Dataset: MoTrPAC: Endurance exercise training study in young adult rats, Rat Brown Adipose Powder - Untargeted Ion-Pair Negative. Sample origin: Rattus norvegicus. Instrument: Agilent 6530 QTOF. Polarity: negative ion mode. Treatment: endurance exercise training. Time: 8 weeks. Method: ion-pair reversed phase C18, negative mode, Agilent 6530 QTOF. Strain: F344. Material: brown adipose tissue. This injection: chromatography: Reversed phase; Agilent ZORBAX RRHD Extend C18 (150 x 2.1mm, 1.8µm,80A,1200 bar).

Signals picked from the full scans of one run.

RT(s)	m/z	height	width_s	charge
61	366.028	1.1e4	4	-
61	890.980	1.0e4	4	-
61	367.024	8.7e3	4	-
61	930.963	8.3e3	6	-
61	668.986	8.3e3	6	-
61	620.985	7.4e3	5	-
61	1054.977	7.2e3	5	-
61	1072.968	6.9e3	4	-
61	776.033	6.5e3	3	-
61	1176.964	6.1e3	5	-
61	511.007	5.6e3	6	-
61	964.962	5.6e3	4	-
61	1006.951	5.4e3	5	-
61	127.000	4.6e3	6	-
61	578.952	4.5e3	5	-
61	1178.974	4.1e3	10	-
61	520.958	3.8e3	5	-
61	783.007	2.9e3	6	-
62	1150.959	1.1e4	4	-
62	706.962	6.8e3	7	-
62	766.959	6.7e3	6	-
62	1116.963	5.6e3	6	-
62	1086.934	5.6e3	4	-
62	1136.968	5.3e3	6	-
62	1181.948	4.8e3	4	-
62	1033.976	3.9e3	4	-
63	1174.956	1.1e4	4	-
63	1084.938	9.4e3	4	-
63	576.953	8.0e3	5	-
63	561.980	5.4e3	5	-
64	864.934	5.7e3	4	-
64	143.020	4.2e3	4	-
64	542.963	3.4e3	9	-
64	722.943	2.9e3	7	-
66	1116.472	4.5e3	6	-
67	1164.955	8.3e3	7	1
67	1115.970	7.1e3	7	-
67	1131.977	6.1e3	5	-
67	1130.947	5.0e3	8	-
67	1171.948	4.2e3	9	-
67	1124.457	4.0e3	6	-
70	169.049	4.9e3	4	-
70	586.997	4.2e3	6	-
70	201.026	4.0e3	4	-
70	1193.965	3.6e3	5	-
71	127.001	1.1e4	4	-
71	234.976	8.1e3	4	-
71	299.005	8.0e3	4	-
71	154.063	7.6e3	4	-
71	981.017	6.8e3	7	-
73	254.088	6.7e3	4	-
74	361.138	9.7e3	4	-
74	345.143	8.8e3	4	-
74	375.154	8.3e3	4	-
74	150.079	5.6e3	4	-
74	268.104	4.8e3	5	-
74	632.256	4.5e3	4	-
74	830.331	3.7e3	3	-
74	161.046	3.3e3	5	-
75	895.316	1.2e4	4	-
75	500.168	1.1e4	3	-
75	794.241	5.3e3	3	-
75	535.141	5.1e3	3	-
75	853.268	4.7e3	3	-
75	659.267	4.5e3	4	-
75	127.051	4.4e3	4	-
75	528.107	4.1e3	3	-
75	669.093	2.7e3	4	-
75	108.013	2.4e3	7	-
76	339.064	9.3e3	7	-
76	1015.252	7.3e3	4	-
76	890.239	6.5e3	4	-
76	508.124	6.4e3	5	-
76	765.226	6.1e3	4	-
76	1103.295	5.6e3	4	-
76	1160.224	5.5e3	3	-
76	662.155	4.7e3	4	-
76	653.120	3.9e3	5	-
76	1132.312	3.6e3	5	-
76	596.165	3.2e3	5	-
76	778.133	2.8e3	5	-
77	741.143	8.3e3	4	-
77	616.130	7.6e3	4	1
77	966.133	6.6e3	4	-
77	866.158	6.3e3	4	1
77	1123.260	5.6e3	4	-
77	304.072	5.3e3	7	-
77	998.244	4.3e3	4	-
77	873.230	4.2e3	4	-
77	521.033	4.0e3	6	-
77	748.213	2.8e3	4	-
77	1118.194	2.7e3	4	-
77	464.079	2.3e3	4	-
77	646.048	2.1e3	4	-
78	118.052	8.9e3	8	-
78	720.162	8.5e3	3	-
78	278.982	7.3e3	5	-
78	769.280	6.4e3	5	-
78	1144.319	6.0e3	4	-
78	101.025	2.2e3	7	-
